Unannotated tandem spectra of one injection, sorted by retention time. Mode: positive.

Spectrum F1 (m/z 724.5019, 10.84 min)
724.497	999
447.293	626
467.311	563
554.374	482
496.331	450
612.410	408
621.422	402
679.459	397
438.288	379
175.135	367

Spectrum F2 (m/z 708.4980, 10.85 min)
505.335	999
554.371	946
679.462	938
447.292	910
409.266	881
438.288	869
563.378	849
583.396	778
496.331	769
525.348	729

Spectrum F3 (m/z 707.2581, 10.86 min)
438.290	999
679.464	862
505.335	860
563.378	841
554.374	798
447.294	761
409.269	757
525.351	671
389.253	625
612.410	621

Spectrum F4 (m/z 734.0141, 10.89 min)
389.249	999
233.176	984
679.465	875
563.380	825
505.336	783
291.217	751
117.091	750
621.422	653
496.340	621
447.296	614

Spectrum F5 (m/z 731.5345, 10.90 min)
233.175	999
175.136	698
563.376	681
115.078	635
389.254	580
496.326	552
505.335	540
409.266	514
547.368	487
491.320	475

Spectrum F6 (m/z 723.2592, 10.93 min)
438.288	999
525.351	858
621.421	804
447.293	802
679.460	767
496.332	755
505.336	733
409.268	725
467.311	704
563.378	679

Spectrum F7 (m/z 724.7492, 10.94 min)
724.749	999
467.310	757
447.293	740
525.352	624
679.463	615
505.334	564
563.374	522
496.331	510
583.396	503
621.424	494

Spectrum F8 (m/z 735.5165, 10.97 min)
525.348	999
389.249	971
554.373	911
489.321	863
503.322	858
175.131	856
157.123	817
612.410	812
117.091	801
621.419	769

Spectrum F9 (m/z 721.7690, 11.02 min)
447.293	999
496.331	747
505.337	734
438.288	645
525.350	631
563.377	606
389.253	600
679.462	587
467.310	576
621.421	562

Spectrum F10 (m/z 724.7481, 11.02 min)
724.749	999
496.331	720
438.289	572
447.297	548
554.371	539
389.251	505
175.134	462
563.378	461
467.310	454
679.459	453

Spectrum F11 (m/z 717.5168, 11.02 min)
175.132	999
233.175	950
117.091	882
447.294	868
679.463	825
563.374	817
505.338	813
621.420	785
496.329	435
554.370	431

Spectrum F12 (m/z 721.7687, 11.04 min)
447.294	999
525.352	954
679.464	946
505.338	926
583.392	878
438.290	875
496.332	849
467.309	828
554.374	800
563.379	760

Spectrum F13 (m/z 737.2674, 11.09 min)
735.254	999
735.498	704
735.756	531
735.000	531
561.363	244
445.281	224
438.283	197
233.177	172
724.492	163
677.443	162

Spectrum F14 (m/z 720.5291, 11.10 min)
505.336	999
447.294	971
496.331	916
467.310	880
175.133	839
679.461	799
389.253	795
438.287	791
563.379	774
525.348	741

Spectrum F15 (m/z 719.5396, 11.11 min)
505.337	999
563.379	946
447.296	938
679.461	930
621.418	840
496.332	788
233.175	705
467.313	695
389.253	692
525.351	629

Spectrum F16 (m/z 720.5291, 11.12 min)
447.294	999
505.337	970
525.351	870
621.421	839
679.464	808
467.308	764
175.134	748
563.378	729
496.334	713
233.176	618

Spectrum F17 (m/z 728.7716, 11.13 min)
117.092	999
233.176	471
175.131	409
554.372	326
679.465	304
505.336	249
389.249	227
725.254	227
621.421	224
291.216	223

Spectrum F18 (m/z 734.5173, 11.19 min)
447.292	999
175.133	890
505.336	737
431.276	613
496.334	559
117.093	553
621.421	549
554.879	542
679.461	539
233.175	533

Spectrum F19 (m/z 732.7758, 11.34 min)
117.092	999
233.175	970
491.318	745
175.131	744
505.336	671
563.381	657
447.291	628
525.353	565
621.424	534
547.367	525

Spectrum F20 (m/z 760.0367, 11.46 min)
737.508	999
438.289	775
651.435	738
409.266	721
467.309	682
233.177	658
554.382	657
477.309	610
621.417	597
313.199	589

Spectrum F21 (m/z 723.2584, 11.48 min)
496.330	999
554.371	995
447.293	977
679.462	947
467.309	891
409.267	884
525.351	862
505.336	803
583.395	794
621.422	785

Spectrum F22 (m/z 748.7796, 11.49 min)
175.137	999
496.327	804
505.336	766
438.284	733
491.314	662
737.504	637
389.253	610
447.292	599
670.451	599
117.090	585

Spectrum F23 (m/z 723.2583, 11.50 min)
447.294	999
679.462	954
438.287	931
467.309	851
525.353	768
505.338	759
563.377	753
496.331	726
621.421	719
554.375	712

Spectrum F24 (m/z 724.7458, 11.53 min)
724.747	999
447.294	981
467.312	864
583.394	775
389.252	754
554.373	747
496.330	730
438.288	713
525.352	685
409.267	680

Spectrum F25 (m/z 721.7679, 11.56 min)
447.294	999
505.334	866
679.463	861
563.378	766
621.422	724
496.331	710
117.092	709
525.350	694
554.374	691
583.395	639

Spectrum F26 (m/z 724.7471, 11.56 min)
447.293	999
438.290	998
525.349	920
554.374	914
612.416	868
496.328	851
724.745	814
679.463	809
467.312	777
583.390	756

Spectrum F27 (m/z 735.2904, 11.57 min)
175.132	999
389.253	946
447.293	813
505.337	768
563.378	748
233.175	706
554.375	698
467.306	680
621.421	661
117.092	604

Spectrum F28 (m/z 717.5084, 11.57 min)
175.134	999
505.337	848
233.174	738
117.092	697
563.378	682
679.461	652
447.297	649
621.420	625
115.078	276
389.251	246

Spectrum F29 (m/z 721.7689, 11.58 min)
496.331	999
505.337	972
447.294	881
621.420	879
438.287	860
679.463	806
467.309	801
563.378	762
525.353	730
175.135	720

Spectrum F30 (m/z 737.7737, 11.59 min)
233.175	999
554.377	629
505.333	579
583.396	544
525.352	538
447.293	530
679.463	503
117.091	502
563.379	488
724.248	473

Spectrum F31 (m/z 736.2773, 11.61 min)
621.420	999
447.295	997
175.133	894
505.337	857
117.091	823
679.461	817
563.379	793
496.328	728
583.399	685
525.349	675

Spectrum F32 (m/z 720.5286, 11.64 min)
447.294	999
621.420	966
679.462	938
525.350	860
505.335	812
467.310	759
438.287	733
554.371	714
496.330	701
563.378	684

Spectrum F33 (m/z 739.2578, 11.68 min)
554.376	999
438.287	951
505.338	949
447.293	824
467.309	804
679.461	777
583.391	762
525.352	718
739.256	689
612.418	675

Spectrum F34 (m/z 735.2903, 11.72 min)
447.294	999
679.462	746
117.090	707
175.132	687
621.419	656
505.336	655
496.327	620
563.382	619
233.176	565
525.351	501

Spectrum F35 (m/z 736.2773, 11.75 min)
447.292	999
438.290	941
621.421	932
505.335	924
117.092	879
175.134	875
233.175	782
467.309	776
525.356	703
563.375	695

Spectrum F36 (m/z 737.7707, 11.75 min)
447.295	999
505.337	727
621.418	691
679.462	653
389.254	647
583.396	630
563.378	618
496.329	550
233.177	520
525.350	508

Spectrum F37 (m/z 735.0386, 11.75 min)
447.292	999
505.337	958
621.419	922
175.134	906
563.375	897
679.461	895
117.092	867
438.290	775
496.331	729
233.174	619

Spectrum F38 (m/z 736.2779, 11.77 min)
563.377	999
447.293	971
621.421	918
679.459	877
175.134	860
505.337	827
496.328	746
117.093	686
554.372	642
583.896	642

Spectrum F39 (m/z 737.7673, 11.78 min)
447.294	999
679.462	797
621.421	786
438.287	777
233.175	759
525.352	721
505.336	706
467.309	661
409.265	654
563.376	651

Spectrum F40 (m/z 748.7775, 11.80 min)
117.092	999
175.133	978
679.458	889
737.497	791
115.075	772
505.337	704
583.390	659
389.253	649
447.291	645
438.287	548

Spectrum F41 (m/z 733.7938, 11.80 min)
505.336	999
621.420	840
679.461	839
447.292	839
563.377	806
117.092	803
233.175	713
175.133	629
554.370	549
496.327	513

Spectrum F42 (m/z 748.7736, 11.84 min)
233.175	999
175.133	875
737.503	787
447.297	750
389.249	732
505.332	609
563.379	587
679.455	585
621.419	578
723.487	552

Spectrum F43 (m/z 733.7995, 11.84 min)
505.337	999
621.417	974
563.376	920
679.461	825
117.092	783
447.294	771
175.133	770
233.175	760
496.334	718
467.308	670

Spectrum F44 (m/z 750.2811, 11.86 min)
525.348	999
737.501	895
679.466	826
175.136	759
438.288	740
641.434	675
447.297	636
467.308	590
380.244	564
496.329	563

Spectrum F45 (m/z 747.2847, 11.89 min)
117.092	999
175.134	736
447.293	677
518.347	645
233.175	594
505.334	529
737.505	490
389.249	479
563.377	452
525.351	442

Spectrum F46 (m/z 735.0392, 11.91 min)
447.292	999
117.092	832
679.463	777
525.353	754
505.335	751
563.376	712
621.419	667
467.309	659
438.289	658
233.176	654

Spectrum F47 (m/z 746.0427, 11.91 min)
175.135	999
233.175	902
117.091	613
737.500	560
607.404	560
447.294	486
389.250	459
525.352	456
433.275	448
505.333	441

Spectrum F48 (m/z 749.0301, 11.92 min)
117.092	999
233.175	854
621.418	719
737.506	690
447.296	641
115.075	636
525.352	609
175.133	549
723.494	521
679.466	517

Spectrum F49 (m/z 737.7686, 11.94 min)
467.309	999
505.335	990
496.329	972
679.462	943
621.418	877
447.294	865
563.378	853
438.287	791
554.372	769
525.350	746

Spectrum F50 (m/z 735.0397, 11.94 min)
621.420	999
679.465	974
505.336	950
563.378	918
447.295	877
554.371	859
233.175	832
117.091	768
175.133	759
525.349	754

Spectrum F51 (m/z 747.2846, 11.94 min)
175.135	999
233.174	814
117.092	630
505.337	623
447.294	588
389.251	541
737.500	483
433.276	441
554.377	391
607.405	381

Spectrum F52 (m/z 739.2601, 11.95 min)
739.262	999
438.288	978
447.295	944
554.373	925
496.329	924
583.396	854
467.307	817
612.412	790
737.503	771
563.375	723

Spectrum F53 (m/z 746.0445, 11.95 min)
175.133	999
447.292	766
233.178	665
505.336	659
117.092	644
291.216	605
496.331	527
563.375	512
115.078	503
491.325	485

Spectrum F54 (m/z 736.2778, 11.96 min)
554.371	999
447.294	902
505.336	856
525.351	831
679.462	800
117.092	790
563.377	785
438.288	742
233.174	722
467.308	702

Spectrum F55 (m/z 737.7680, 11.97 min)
496.329	999
438.288	984
447.292	951
525.349	941
554.369	908
612.414	904
467.310	887
233.174	881
679.462	859
583.391	838

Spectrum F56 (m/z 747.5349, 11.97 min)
117.092	999
175.134	864
447.298	861
737.504	797
233.173	767
467.309	658
563.377	649
554.368	626
549.361	601
496.330	579

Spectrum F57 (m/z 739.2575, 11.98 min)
739.258	999
554.374	990
467.309	959
525.351	817
737.503	802
583.396	786
496.331	782
447.294	774
505.335	748
409.267	713

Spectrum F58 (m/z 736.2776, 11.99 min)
447.292	999
505.337	992
621.418	950
438.287	931
467.309	926
679.459	918
496.329	876
554.371	873
563.376	818
525.352	817

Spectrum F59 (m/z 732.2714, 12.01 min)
563.379	999
505.335	756
621.418	715
175.133	708
117.092	699
233.175	680
447.292	550
679.468	537
525.347	408
115.077	358

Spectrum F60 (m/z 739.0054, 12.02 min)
739.007	999
525.350	498
467.310	493
496.329	478
554.370	468
438.287	444
583.391	435
447.293	409
505.334	400
737.503	388

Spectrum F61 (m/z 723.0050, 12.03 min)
525.350	999
583.393	965
467.315	952
438.287	935
447.290	817
496.333	809
621.420	789
583.900	773
505.338	697
641.430	684

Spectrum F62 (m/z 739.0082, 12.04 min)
739.005	999
496.329	427
525.349	391
467.308	350
554.371	340
409.268	328
737.503	310
438.288	304
583.392	290
641.435	272

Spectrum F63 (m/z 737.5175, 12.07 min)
467.308	999
438.287	867
496.328	832
554.372	830
583.393	783
525.352	758
612.412	700
409.265	686
447.292	621
525.852	600

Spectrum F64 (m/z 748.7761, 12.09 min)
438.288	999
409.267	905
525.354	869
634.424	809
547.361	695
612.418	681
612.921	623
634.925	599
745.752	593
554.371	581

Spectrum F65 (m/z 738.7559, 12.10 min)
738.755	999
554.372	106
496.330	105
525.351	104
438.286	94
612.412	90
641.432	85
583.392	85
467.309	77
409.268	75

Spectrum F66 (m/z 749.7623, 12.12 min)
749.761	999
738.491	46
641.434	44
438.289	44
226.953	42
612.422	41
738.992	41
352.802	39
503.311	36
380.248	36

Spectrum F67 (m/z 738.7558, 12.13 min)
738.755	999
438.287	61
612.413	59
496.328	52
554.369	42
380.246	41
525.349	39
641.433	36
226.952	36
583.394	35

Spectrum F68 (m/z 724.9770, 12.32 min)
701.962	999
703.960	454
683.951	231
702.965	185
681.954	160
582.015	126
711.956	99
685.950	85
713.960	65
602.024	59

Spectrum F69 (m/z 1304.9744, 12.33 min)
701.962	999
703.961	396
1304.971	231
683.953	155
702.965	144
711.957	122
685.952	91
684.950	42

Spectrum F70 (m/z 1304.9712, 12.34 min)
701.962	999
703.959	353
1304.968	201
683.952	158
702.963	137
711.955	77
685.951	72
713.950	42

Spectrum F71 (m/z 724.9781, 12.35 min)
701.962	999
703.961	392
683.952	175
582.018	112
681.951	105
702.966	104
685.948	90
711.950	76
602.024	67
724.972	44

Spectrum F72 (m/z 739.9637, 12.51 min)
695.976	999
721.949	748
677.967	741
739.965	693
602.022	623
540.005	214
455.988	169
603.023	142
475.998	140
622.031	140

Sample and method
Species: Mus musculus
MS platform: impact
Study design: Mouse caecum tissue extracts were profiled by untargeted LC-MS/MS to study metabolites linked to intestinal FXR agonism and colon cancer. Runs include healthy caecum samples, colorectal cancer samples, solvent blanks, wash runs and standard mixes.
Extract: methanol-water (1:1)
Method: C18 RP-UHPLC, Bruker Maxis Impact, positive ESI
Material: caecum tissue
Health: healthy
Dataset: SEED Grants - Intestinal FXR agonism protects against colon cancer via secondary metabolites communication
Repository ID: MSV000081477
